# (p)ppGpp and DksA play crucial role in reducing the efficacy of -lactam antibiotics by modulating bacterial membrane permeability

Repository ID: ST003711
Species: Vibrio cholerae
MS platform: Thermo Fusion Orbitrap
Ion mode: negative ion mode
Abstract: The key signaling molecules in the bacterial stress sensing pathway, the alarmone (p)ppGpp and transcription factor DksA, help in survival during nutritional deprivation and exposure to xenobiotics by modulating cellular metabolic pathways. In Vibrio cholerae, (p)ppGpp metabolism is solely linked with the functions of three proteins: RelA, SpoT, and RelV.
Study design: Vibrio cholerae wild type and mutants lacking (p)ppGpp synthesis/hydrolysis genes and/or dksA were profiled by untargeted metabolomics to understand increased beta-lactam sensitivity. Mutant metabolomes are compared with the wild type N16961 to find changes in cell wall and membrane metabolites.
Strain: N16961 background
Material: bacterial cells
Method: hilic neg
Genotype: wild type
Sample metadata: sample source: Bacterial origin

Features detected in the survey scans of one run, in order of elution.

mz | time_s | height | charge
143.071 | 535 | 3.6e4 | -
180.840 | 535 | 1.1e4 | -
145.050 | 535 | 5.5e3 | -
426.023 | 535 | 5.1e3 | -
122.025 | 536 | 4.7e4 | -
150.067 | 536 | 6.5e3 | -
220.793 | 536 | 6.2e3 | -
157.052 | 536 | 6.1e3 | -
272.913 | 536 | 6.1e3 | -
584.793 | 536 | 5.1e3 | -
624.746 | 538 | 7.7e3 | -
326.188 | 538 | 6.2e3 | -
418.781 | 538 | 5.2e3 | -
124.051 | 540 | 8.0e3 | -
426.794 | 543 | 9.9e3 | -
330.880 | 543 | 8.1e3 | -
90.936 | 543 | 7.1e3 | -
136.923 | 543 | 5.8e3 | -
250.982 | 543 | 5.1e3 | -
89.024 | 545 | 5.5e4 | -
450.839 | 545 | 1.4e4 | -
178.843 | 547 | 1.6e4 | -
129.056 | 549 | 4.1e4 | -
404.812 | 549 | 6.9e3 | -
354.841 | 549 | 5.2e3 | -
134.894 | 551 | 5.2e4 | -
170.902 | 551 | 1.2e4 | -
242.985 | 551 | 8.0e3 | -
339.200 | 551 | 6.9e3 | -
392.797 | 551 | 5.3e3 | -
111.045 | 551 | 5.0e3 | -
87.045 | 552 | 6.5e3 | -
378.905 | 552 | 5.8e3 | -
622.749 | 554 | 7.2e3 | -
322.801 | 554 | 5.9e3 | -
392.938 | 556 | 1.2e4 | -
418.724 | 556 | 5.9e3 | -
202.960 | 556 | 5.5e3 | -
606.777 | 556 | 5.0e3 | -
165.019 | 558 | 2.3e4 | -
158.090 | 558 | 5.5e3 | -
416.841 | 559 | 6.4e3 | -
428.857 | 563 | 7.1e3 | -
408.771 | 563 | 6.5e3 | -
265.148 | 563 | 5.8e3 | -
210.932 | 563 | 5.6e3 | -
115.040 | 565 | 4.7e4 | -
502.790 | 565 | 5.7e3 | -
236.861 | 566 | 1.0e4 | -
490.915 | 566 | 8.1e3 | -
246.872 | 566 | 8.0e3 | -
180.088 | 566 | 5.2e3 | -
127.001 | 568 | 4.8e4 | -
452.836 | 568 | 8.5e3 | -
550.795 | 568 | 7.2e3 | -
161.945 | 568 | 6.3e3 | -
506.748 | 568 | 5.4e3 | -
158.082 | 568 | 5.3e3 | -
646.793 | 570 | 7.3e3 | -
272.838 | 570 | 5.9e3 | -
380.889 | 572 | 6.4e3 | -
530.850 | 572 | 6.3e3 | -
122.025 | 574 | 4.6e4 | -
157.087 | 574 | 3.5e4 | -
280.927 | 574 | 5.3e3 | -
306.835 | 575 | 6.6e3 | -
178.062 | 575 | 5.9e3 | -
115.040 | 577 | 4.0e4 | -
304.856 | 577 | 5.8e3 | -
640.720 | 577 | 5.1e3 | -
473.218 | 579 | 5.4e3 | -
524.771 | 581 | 8.9e3 | -
134.944 | 581 | 6.2e3 | -
215.033 | 581 | 6.2e3 | -
686.728 | 581 | 5.1e3 | -
248.811 | 582 | 9.5e3 | -
572.861 | 582 | 9.0e3 | -
141.092 | 582 | 7.1e3 | -
502.724 | 582 | 6.8e3 | -
134.894 | 584 | 5.7e4 | -
98.967 | 584 | 4.6e4 | -
432.873 | 584 | 7.7e3 | -
279.233 | 584 | 6.6e3 | -
436.870 | 584 | 5.1e3 | -
311.169 | 586 | 3.5e4 | -
116.959 | 586 | 9.4e3 | -
121.039 | 586 | 7.3e3 | -
143.978 | 586 | 6.4e3 | -
112.023 | 586 | 5.7e3 | -
114.056 | 588 | 6.8e3 | -
215.010 | 588 | 6.3e3 | -
330.815 | 590 | 1.0e4 | -
352.213 | 590 | 5.3e3 | -
404.747 | 590 | 5.2e3 | -
129.056 | 593 | 4.3e4 | -
550.796 | 593 | 5.1e3 | -
220.147 | 595 | 3.8e4 | -
232.976 | 595 | 2.1e4 | -
85.004 | 595 | 1.2e4 | -
325.184 | 598 | 2.4e4 | -
144.066 | 598 | 5.3e3 | -
134.943 | 600 | 4.3e4 | -
143.071 | 600 | 3.8e4 | 1
130.041 | 600 | 6.8e3 | -
334.838 | 604 | 1.1e4 | -
180.840 | 604 | 9.2e3 | -
176.843 | 605 | 1.8e4 | -
135.921 | 607 | 1.1e4 | -
132.057 | 607 | 9.2e3 | -
492.855 | 607 | 5.6e3 | -
312.927 | 607 | 5.3e3 | -
180.041 | 607 | 5.1e3 | -
228.848 | 609 | 9.1e3 | -
187.098 | 609 | 8.7e3 | -
129.056 | 611 | 4.1e4 | -
169.087 | 611 | 7.0e3 | -
490.774 | 611 | 6.4e3 | -
312.933 | 611 | 5.4e3 | -
125.900 | 611 | 5.0e3 | -
312.849 | 613 | 6.9e3 | -
238.801 | 613 | 5.4e3 | -
442.826 | 616 | 7.2e3 | -
346.846 | 618 | 7.8e3 | -
178.973 | 618 | 6.0e3 | -
115.040 | 621 | 4.4e4 | -
232.975 | 621 | 3.9e4 | -
670.838 | 623 | 6.1e3 | -
400.758 | 625 | 6.2e3 | -
604.783 | 625 | 5.1e3 | -
98.967 | 627 | 4.5e4 | -
115.040 | 628 | 4.5e4 | -
143.071 | 628 | 4.2e4 | -
129.056 | 628 | 4.0e4 | -
420.721 | 628 | 6.2e3 | -
120.057 | 628 | 6.2e3 | -
120.928 | 628 | 6.0e3 | -
129.019 | 630 | 6.1e3 | -
89.024 | 632 | 5.5e4 | -
180.840 | 632 | 9.4e3 | -
254.891 | 632 | 5.7e3 | -
297.153 | 634 | 1.7e4 | -
530.793 | 634 | 5.5e3 | -
410.826 | 634 | 5.5e3 | -
129.056 | 636 | 4.5e4 | -
161.045 | 637 | 1.0e4 | -
82.030 | 639 | 9.1e3 | -
662.767 | 639 | 7.0e3 | -
522.779 | 639 | 5.0e3 | -
115.040 | 641 | 4.0e4 | 1
119.947 | 641 | 5.5e3 | -
116.972 | 643 | 5.9e4 | -
134.894 | 643 | 5.2e4 | -
164.072 | 643 | 8.5e3 | -
144.066 | 643 | 5.1e3 | -
418.724 | 643 | 5.0e3 | -
89.024 | 644 | 5.6e4 | -
370.833 | 644 | 1.8e4 | -
474.883 | 644 | 1.1e4 | -
162.940 | 644 | 6.4e3 | -
101.024 | 646 | 5.7e4 | -
127.001 | 646 | 4.1e4 | -
129.056 | 646 | 4.0e4 | -
128.959 | 652 | 8.0e3 | -
134.894 | 653 | 5.3e4 | -
134.944 | 653 | 4.0e4 | -
588.835 | 653 | 6.8e3 | -
624.747 | 653 | 6.1e3 | -
412.883 | 653 | 5.9e3 | -
157.051 | 653 | 5.2e3 | -
127.051 | 657 | 5.4e3 | -
458.909 | 659 | 5.4e3 | -
468.868 | 660 | 5.9e3 | -
466.870 | 662 | 1.1e4 | -
213.186 | 662 | 5.2e3 | -
105.046 | 662 | 5.1e3 | -
129.056 | 664 | 4.4e4 | -
157.123 | 664 | 3.0e4 | 1
136.941 | 664 | 5.3e3 | -
240.798 | 664 | 5.1e3 | -
110.899 | 667 | 4.4e4 | -
109.041 | 667 | 3.4e4 | -
468.810 | 667 | 1.0e4 | -
622.749 | 667 | 7.2e3 | -
320.747 | 667 | 6.4e3 | -
526.769 | 669 | 9.3e3 | -
248.869 | 669 | 6.4e3 | -
444.823 | 671 | 7.4e3 | -
378.865 | 671 | 5.4e3 | -
151.051 | 675 | 6.4e3 | -
492.837 | 675 | 6.2e3 | -
326.111 | 675 | 5.3e3 | -
426.801 | 675 | 5.2e3 | -
166.062 | 675 | 5.0e3 | -
75.009 | 676 | 5.8e4 | -
94.030 | 676 | 5.5e3 | -
134.047 | 678 | 3.5e4 | 1
322.744 | 678 | 7.3e3 | -
516.701 | 678 | 5.5e3 | -
152.046 | 680 | 7.7e3 | -
129.056 | 682 | 4.6e4 | -
232.976 | 683 | 2.4e4 | -
93.009 | 683 | 8.6e3 | -
482.844 | 687 | 9.7e3 | -
180.088 | 687 | 5.4e3 | -
280.888 | 689 | 8.4e3 | -
312.172 | 689 | 7.3e3 | -
155.009 | 691 | 8.5e3 | -
157.052 | 691 | 6.5e3 | -
157.051 | 691 | 5.4e3 | -
296.901 | 692 | 1.3e4 | -
154.947 | 692 | 5.4e3 | -
336.778 | 692 | 5.0e3 | -
134.894 | 694 | 4.7e4 | -
144.111 | 694 | 3.4e4 | -
112.004 | 694 | 5.4e3 | -
101.024 | 696 | 5.1e4 | -
129.056 | 698 | 4.6e4 | 1
134.036 | 698 | 1.0e4 | -
83.025 | 699 | 5.5e4 | -
164.046 | 699 | 7.6e3 | -
282.252 | 699 | 6.6e3 | -
588.751 | 699 | 6.0e3 | -
211.134 | 699 | 5.7e3 | -
396.858 | 699 | 5.7e3 | -
490.774 | 699 | 5.3e3 | -
392.880 | 703 | 2.7e4 | -
352.997 | 703 | 5.1e3 | -
89.024 | 705 | 5.6e4 | -
238.801 | 705 | 5.0e3 | -
116.972 | 707 | 5.3e4 | -
622.749 | 707 | 6.2e3 | -
312.927 | 707 | 5.5e3 | -
127.001 | 708 | 3.5e4 | -
322.802 | 708 | 5.8e3 | -
432.815 | 710 | 8.2e3 | -
183.103 | 710 | 5.3e3 | -
134.894 | 714 | 5.2e4 | -
566.770 | 714 | 6.1e3 | -
378.865 | 714 | 5.5e3 | -
664.765 | 715 | 5.5e3 | -
107.025 | 719 | 1.2e4 | -
148.051 | 719 | 8.9e3 | -
143.915 | 719 | 5.0e3 | -
116.972 | 721 | 5.5e4 | -
171.103 | 721 | 3.8e4 | 1
548.816 | 721 | 1.1e4 | -
550.814 | 721 | 8.5e3 | -
662.767 | 721 | 7.7e3 | -
159.992 | 721 | 6.3e3 | -
388.913 | 721 | 5.9e3 | -
123.028 | 721 | 5.6e3 | -
121.041 | 723 | 7.8e3 | -
127.051 | 723 | 5.4e3 | -
98.967 | 724 | 4.9e4 | -
137.035 | 724 | 1.8e4 | -
354.820 | 724 | 5.0e3 | -
352.868 | 728 | 5.4e3 | -
143.021 | 728 | 5.0e3 | -
75.009 | 730 | 5.4e4 | -
84.009 | 730 | 4.6e4 | -
103.003 | 730 | 5.3e3 | -
122.025 | 735 | 5.4e4 | -
108.020 | 737 | 8.8e3 | -
115.003 | 737 | 5.8e3 | -
116.972 | 738 | 5.4e4 | -
157.087 | 738 | 4.0e4 | -
134.944 | 738 | 6.3e3 | -
452.818 | 738 | 5.3e3 | -
184.994 | 742 | 5.1e3 | -
134.894 | 744 | 5.2e4 | -
134.047 | 744 | 4.3e4 | -
180.840 | 744 | 8.5e3 | -
136.923 | 744 | 5.2e3 | -
171.103 | 746 | 3.8e4 | -
506.748 | 746 | 6.8e3 | -
376.964 | 746 | 5.0e3 | -
236.971 | 747 | 5.6e3 | -
372.813 | 749 | 7.0e3 | -
588.751 | 751 | 5.0e3 | -
116.972 | 753 | 5.1e4 | -
129.056 | 753 | 4.6e4 | -
402.756 | 753 | 6.0e3 | -
320.747 | 753 | 5.1e3 | -
96.960 | 754 | 5.5e3 | -
394.878 | 756 | 9.2e3 | -
125.035 | 758 | 1.7e4 | -
232.975 | 760 | 1.5e4 | -
221.150 | 760 | 8.1e3 | -
122.036 | 762 | 1.1e4 | -
532.842 | 762 | 5.0e3 | -
116.972 | 763 | 5.4e4 | -
108.902 | 765 | 6.0e4 | -
171.103 | 765 | 3.7e4 | -
262.846 | 765 | 1.2e4 | -
157.123 | 767 | 2.7e4 | 1
640.720 | 767 | 6.5e3 | -
354.820 | 767 | 5.3e3 | -
372.831 | 769 | 5.1e3 | -
134.047 | 770 | 3.8e4 | -
448.847 | 770 | 7.8e3 | -
336.778 | 770 | 5.5e3 | -
136.051 | 772 | 1.3e4 | -
112.051 | 772 | 5.5e3 | -
127.001 | 774 | 3.6e4 | -
460.797 | 774 | 6.5e3 | -
213.186 | 776 | 5.5e3 | -
378.904 | 776 | 5.3e3 | -
330.898 | 776 | 5.2e3 | -
89.024 | 777 | 5.8e4 | -
98.967 | 777 | 4.7e4 | -
180.840 | 777 | 7.9e3 | -
178.062 | 777 | 6.1e3 | -
169.062 | 777 | 5.8e3 | -
140.046 | 779 | 5.6e3 | -
624.746 | 779 | 5.3e3 | -
129.056 | 781 | 4.8e4 | 1
171.103 | 781 | 4.1e4 | -
115.040 | 783 | 4.8e4 | -
238.801 | 785 | 5.4e3 | -
146.046 | 785 | 5.3e3 | -
157.087 | 788 | 3.7e4 | -
416.841 | 788 | 5.0e3 | -
143.071 | 790 | 4.5e4 | -
240.798 | 790 | 6.4e3 | -
154.947 | 792 | 6.9e3 | -
127.001 | 793 | 3.9e4 | -
134.894 | 795 | 5.2e4 | -
138.031 | 795 | 6.7e3 | -
134.047 | 797 | 4.4e4 | -
140.035 | 799 | 5.8e3 | -
144.075 | 799 | 5.0e3 | -
368.893 | 801 | 1.4e4 | -
400.758 | 803 | 5.2e3 | -
98.967 | 804 | 4.7e4 | -
279.233 | 804 | 5.2e3 | -
134.894 | 806 | 5.0e4 | -
566.770 | 806 | 5.2e3 | -
215.010 | 810 | 6.4e3 | -
534.848 | 810 | 5.0e3 | -
127.076 | 813 | 6.3e3 | -
211.134 | 813 | 6.2e3 | -
169.062 | 813 | 5.6e3 | -
384.784 | 815 | 5.5e3 | -
115.040 | 817 | 5.1e4 | 1
171.103 | 817 | 4.0e4 | -
202.987 | 817 | 1.6e4 | -
161.945 | 817 | 5.5e3 | -
116.972 | 818 | 5.5e4 | -
232.837 | 818 | 5.7e3 | -
139.051 | 820 | 6.9e3 | -
532.842 | 822 | 6.1e3 | -
134.894 | 824 | 4.7e4 | -
269.249 | 824 | 5.3e3 | -
75.009 | 826 | 4.2e4 | -
134.944 | 826 | 5.5e3 | -
404.812 | 826 | 5.5e3 | -
221.150 | 826 | 5.2e3 | -
119.025 | 827 | 7.2e3 | -
171.874 | 829 | 6.7e3 | -
518.698 | 829 | 5.8e3 | -
115.051 | 829 | 5.6e3 | -
199.098 | 829 | 5.1e3 | -
116.972 | 834 | 4.8e4 | -
352.213 | 834 | 5.1e3 | -
294.903 | 836 | 4.8e4 | -
129.056 | 836 | 4.6e4 | -
143.071 | 836 | 4.5e4 | -
157.087 | 836 | 4.3e4 | -
127.001 | 836 | 3.7e4 | -
113.061 | 836 | 6.5e3 | -
151.051 | 836 | 6.4e3 | -
272.838 | 836 | 5.9e3 | -
134.894 | 838 | 4.4e4 | -
117.056 | 838 | 1.3e4 | -
262.955 | 838 | 5.9e3 | -
221.150 | 845 | 1.4e4 | -
404.747 | 847 | 5.2e3 | -
116.972 | 849 | 5.1e4 | -
134.894 | 849 | 4.3e4 | -
406.950 | 849 | 5.9e3 | -
129.056 | 850 | 4.3e4 | -
165.019 | 850 | 2.0e4 | -
378.904 | 850 | 5.3e3 | -
640.720 | 850 | 5.2e3 | -
524.771 | 854 | 7.7e3 | -
127.001 | 857 | 3.4e4 | -
232.975 | 859 | 1.2e4 | -
75.009 | 861 | 5.9e4 | -
396.858 | 863 | 5.5e3 | -
115.040 | 864 | 5.0e4 | -
142.051 | 864 | 9.0e3 | -
127.040 | 864 | 6.7e3 | -
282.252 | 864 | 5.5e3 | -
378.865 | 864 | 5.4e3 | -
122.025 | 866 | 5.1e4 | -
338.775 | 866 | 6.2e3 | -
134.894 | 870 | 4.5e4 | -
136.040 | 870 | 7.9e3 | -
312.927 | 870 | 5.3e3 | -
129.056 | 871 | 4.8e4 | -
